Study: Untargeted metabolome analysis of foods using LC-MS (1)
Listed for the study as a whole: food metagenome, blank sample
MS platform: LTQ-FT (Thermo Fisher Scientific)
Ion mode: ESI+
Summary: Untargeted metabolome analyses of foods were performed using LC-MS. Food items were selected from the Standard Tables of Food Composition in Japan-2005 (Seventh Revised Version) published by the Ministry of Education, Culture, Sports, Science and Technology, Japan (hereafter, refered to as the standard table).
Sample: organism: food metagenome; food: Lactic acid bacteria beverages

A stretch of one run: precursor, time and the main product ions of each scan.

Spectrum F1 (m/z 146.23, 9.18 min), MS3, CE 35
125.9922,100
135.3463,56

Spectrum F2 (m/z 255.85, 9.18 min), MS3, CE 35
214.8632,100
232.6725,9

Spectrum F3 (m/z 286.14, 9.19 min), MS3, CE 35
277.3759,100
266.1129,42
268.2945,11
251.4037,11
147.1847,8
232.4457,8

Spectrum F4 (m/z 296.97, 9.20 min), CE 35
286.2774,100
273.0151,61
288.3485,52
248.8728,36
291.1432,35
279.2632,28
146.9826,15
251.2498,13
273.7477,13
284.1882,8

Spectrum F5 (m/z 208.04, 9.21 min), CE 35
133.1502,100
144.9691,95
152.1088,68
162.0516,56
190.0113,55

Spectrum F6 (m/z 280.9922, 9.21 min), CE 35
239.8539,100
265.0264,10

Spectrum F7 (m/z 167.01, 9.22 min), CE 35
125.8231,100
146.3566,2
143.7715,2

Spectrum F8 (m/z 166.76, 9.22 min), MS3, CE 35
125.8868,100
125.2100,4

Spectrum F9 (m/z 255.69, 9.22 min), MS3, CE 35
214.8478,100
232.7402,10

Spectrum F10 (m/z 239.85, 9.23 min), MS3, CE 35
198.8809,100
216.6188,13
126.0858,2

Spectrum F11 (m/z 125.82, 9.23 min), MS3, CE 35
84.7638,100

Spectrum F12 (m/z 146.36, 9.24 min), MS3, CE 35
125.9999,100
134.6077,42

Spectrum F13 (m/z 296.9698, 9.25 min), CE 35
255.8260,100
286.1240,11
255.1942,6
288.2600,3
281.7504,3
253.9524,3
291.1279,3
272.7630,3
249.0245,2

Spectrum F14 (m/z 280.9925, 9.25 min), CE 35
239.8373,100

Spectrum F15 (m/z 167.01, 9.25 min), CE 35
125.8053,100
146.2861,3
143.7839,2

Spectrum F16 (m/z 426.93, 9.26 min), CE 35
313.0810,100
381.0667,97
320.8401,84
261.1201,58
402.6599,55
390.8987,37
330.2772,32
353.0510,30
345.0086,27
338.2896,19

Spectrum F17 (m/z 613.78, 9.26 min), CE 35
499.8463,100
307.6758,65
566.6647,16

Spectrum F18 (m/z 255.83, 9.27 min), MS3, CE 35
214.8719,100
232.7396,7
116.1055,2

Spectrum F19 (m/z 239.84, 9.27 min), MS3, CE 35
198.9370,100
216.6574,9

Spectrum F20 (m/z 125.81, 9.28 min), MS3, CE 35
84.8193,100

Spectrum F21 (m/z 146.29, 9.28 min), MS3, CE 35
134.7787,100
125.9738,73

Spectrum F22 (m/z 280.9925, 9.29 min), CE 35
239.8061,100
265.0652,5

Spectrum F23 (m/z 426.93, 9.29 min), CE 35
313.0213,100
320.8528,43
381.1770,38
417.7060,35
403.4980,25
350.9648,25
330.3815,20
414.4253,17
383.0201,13
215.0368,13

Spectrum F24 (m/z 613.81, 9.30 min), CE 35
412.3708,100
500.0510,77
483.2322,76
541.0569,70
497.7465,55
260.0281,42
339.7200,25
483.9188,23
330.2694,19

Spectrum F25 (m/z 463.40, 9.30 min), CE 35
349.0038,100
417.3683,12
450.8769,9
426.9235,7
416.4300,7
444.9090,7
333.1127,6
406.0945,5
347.0491,5
390.0104,5

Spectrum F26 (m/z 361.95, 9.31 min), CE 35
339.1753,100
333.3578,78
299.3093,60
315.9713,54
315.2823,47
300.1954,46
214.9481,39
232.9194,27
183.0744,21
320.3347,20

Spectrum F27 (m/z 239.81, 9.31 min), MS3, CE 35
198.9498,100
216.7847,15

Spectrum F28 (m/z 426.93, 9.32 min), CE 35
312.9938,100
381.0710,66
321.0800,39
350.6858,35
415.3303,22
330.8592,22
296.2738,17
408.1791,15
352.9315,12
168.2046,12

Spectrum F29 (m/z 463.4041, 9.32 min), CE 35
348.9312,100
416.8801,16
346.9159,10
450.8186,10
433.9252,9
332.8692,8
442.6675,6
328.9893,5
456.7796,5
349.8466,5

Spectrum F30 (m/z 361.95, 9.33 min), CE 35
346.9002,100
315.1718,44
244.2120,28
214.8703,27
235.2148,26
220.2158,25
337.1934,24
333.0531,17
129.0755,17
339.2518,16

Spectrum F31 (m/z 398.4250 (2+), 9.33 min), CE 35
353.0063,100
370.6787,41
515.9447,25
477.0354,17
532.2857,12
323.5373,10
349.3432,10
386.5157,9
554.8270,8
284.8601,8

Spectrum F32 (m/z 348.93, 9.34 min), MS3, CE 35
218.8962,100
214.8637,37
236.4773,5
216.0613,3
318.6616,3

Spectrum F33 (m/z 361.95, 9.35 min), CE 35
343.0909,100
302.0970,64
316.2291,62
350.2606,60
352.8890,55
311.0739,55
320.9977,54
315.2320,51
253.8669,36
347.9502,36

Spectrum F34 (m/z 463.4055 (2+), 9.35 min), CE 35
348.8545,100
346.8816,13
349.8748,7
457.0248,6
416.9809,4
444.8302,4
442.9295,4
218.8852,4
328.9882,4
447.5910,4

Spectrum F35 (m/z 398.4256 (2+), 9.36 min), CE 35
353.0009,100
386.1431,43
370.8910,34
380.1489,30
392.1642,10
375.4013,9
370.0964,8
510.4196,7
519.4760,6
354.6103,6

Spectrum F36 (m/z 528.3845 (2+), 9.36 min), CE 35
482.9647,100
455.6246,67
461.8726,61
417.7498,50
500.8843,45
482.1928,16
462.6202,15
465.2219,14
540.2827,13
471.7830,10

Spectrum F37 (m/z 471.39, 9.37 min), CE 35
458.9534,100
341.0355,56
443.1854,39
435.3866,29
389.8696,28
448.9129,27
451.0760,26
453.2118,19
456.1252,16
411.0475,15

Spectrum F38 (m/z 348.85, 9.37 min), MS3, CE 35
218.9945,100
214.8896,39
236.1410,9
290.5110,3
276.9642,3
310.6490,2

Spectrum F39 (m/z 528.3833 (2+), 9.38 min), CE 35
482.9721,100
510.4205,99
508.4820,89
516.3102,73
519.6317,67
462.7581,66
496.9600,40
530.0263,38
507.6018,37
444.7267,36

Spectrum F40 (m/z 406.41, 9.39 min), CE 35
388.7647,100
386.0113,97
399.7807,83
370.3664,60
397.3779,58
214.9257,47
223.8649,30
305.8377,24
378.8112,24
315.3570,24

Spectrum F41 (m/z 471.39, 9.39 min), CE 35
459.3158,100
442.8753,59
425.3102,42
453.0565,39
447.5315,33
341.0103,30
354.9931,29
402.9562,19
440.7318,19
358.9246,17

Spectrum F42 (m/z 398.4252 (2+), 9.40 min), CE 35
352.9634,100
370.7626,32
385.9181,27
343.8481,22
386.5365,19
380.1787,18
384.9803,17
362.9792,10
317.3715,9
389.1455,9

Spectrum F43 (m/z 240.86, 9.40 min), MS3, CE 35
199.9116,100
168.5920,35
198.8063,19
218.0102,16
197.0494,14

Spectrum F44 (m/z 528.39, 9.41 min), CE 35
500.6043,100
482.8328,93
468.2555,26
437.4221,26
415.0857,26
509.7676,26
463.0054,17
508.9411,16
499.0636,13
458.9206,11

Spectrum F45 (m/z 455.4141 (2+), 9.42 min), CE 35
429.9554,100
310.6188,90
401.4415,72
431.9739,56
184.4773,51
443.0515,35
340.3598,34
466.8580,34
297.3611,24
696.9597,22

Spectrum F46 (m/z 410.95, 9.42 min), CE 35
364.9619,100
404.3341,63
402.2604,23
206.7718,20
280.9879,16
347.2626,13
399.2635,12
256.9636,9
394.9786,8
295.1240,7

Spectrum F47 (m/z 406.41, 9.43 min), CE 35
254.2076,100
357.3953,90
239.9009,84
385.9743,61
392.6903,52
379.1061,48
214.8627,45
359.8263,33
390.9434,30
218.9479,24

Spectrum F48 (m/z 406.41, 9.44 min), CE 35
391.1214,100
396.1362,73
385.9292,54
394.8776,39
359.7785,36
387.7390,31
372.4501,30
361.2311,27
311.2339,19
377.9408,19

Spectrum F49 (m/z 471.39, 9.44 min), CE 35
450.8540,100
458.4496,71
340.9930,68
417.3150,45
452.9740,42
358.2618,41
451.9157,40
460.0155,32
426.2762,31
443.8887,29

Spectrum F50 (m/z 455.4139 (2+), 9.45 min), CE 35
447.1414,100
440.3193,75
423.7882,68
443.3908,61
546.5696,48
449.1779,47
428.7722,46
552.2735,45
432.4185,44
297.5078,34

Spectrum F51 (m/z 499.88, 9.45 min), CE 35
490.4315,100
481.2099,91
472.0301,90
369.9624,77
370.9082,72
386.0467,68
470.5175,66
391.7755,52
473.0847,40
403.7019,37

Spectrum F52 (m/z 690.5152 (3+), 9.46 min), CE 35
1990.7546,100
1970.9772,84
1962.7848,70
1996.7914,66
1986.3650,48
1980.4730,48
1885.5941,47
1953.4122,46
1978.6326,44
1987.1311,43

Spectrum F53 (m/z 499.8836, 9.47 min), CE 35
390.2360,100
481.4082,100
436.4494,86
490.9689,81
370.0025,78
371.0179,77
471.8915,77
386.2162,72
484.1292,64
482.2073,57

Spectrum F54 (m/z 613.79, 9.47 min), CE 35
499.2946,100
541.0369,81
214.8566,76
512.8902,71
483.0051,63
599.1472,62
560.0433,58
604.6666,56
567.9816,55
583.2142,45

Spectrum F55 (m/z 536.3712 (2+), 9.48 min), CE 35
518.5828,100
490.4245,45
519.4674,28
859.0745,27
318.6091,18
610.8706,15

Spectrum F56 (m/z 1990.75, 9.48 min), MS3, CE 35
1982.1218,100
1968.6062,72
1958.3103,55
1961.1689,52
1970.9414,48
1977.0828,48
1979.3235,47
1988.7458,41
1950.9504,27
1946.4363,26

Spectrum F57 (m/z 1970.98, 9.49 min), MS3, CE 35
1916.3127,100
1926.8022,74
1961.9368,54
1965.1052,44
1937.6072,37
1910.7043,17
1908.3467,16
1949.1274,16
1882.6230,15
1904.2429,11

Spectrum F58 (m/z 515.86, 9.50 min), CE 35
455.8656,100
401.1643,57
474.9149,50
498.2214,47
470.0246,38
443.2513,25
469.2301,20
484.1447,16
458.9155,12
471.9350,11

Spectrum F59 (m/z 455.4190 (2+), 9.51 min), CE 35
424.6878,100
325.0428,62
409.0803,60
591.7394,58
408.3551,55
336.9141,55
444.8852,47
433.7469,40
604.8767,33
412.5728,30

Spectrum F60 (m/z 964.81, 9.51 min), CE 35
848.7296,100
850.6296,91
889.0040,89
949.1436,58
718.8682,49
784.7170,41
851.8314,19
548.0568,17
290.2168,11
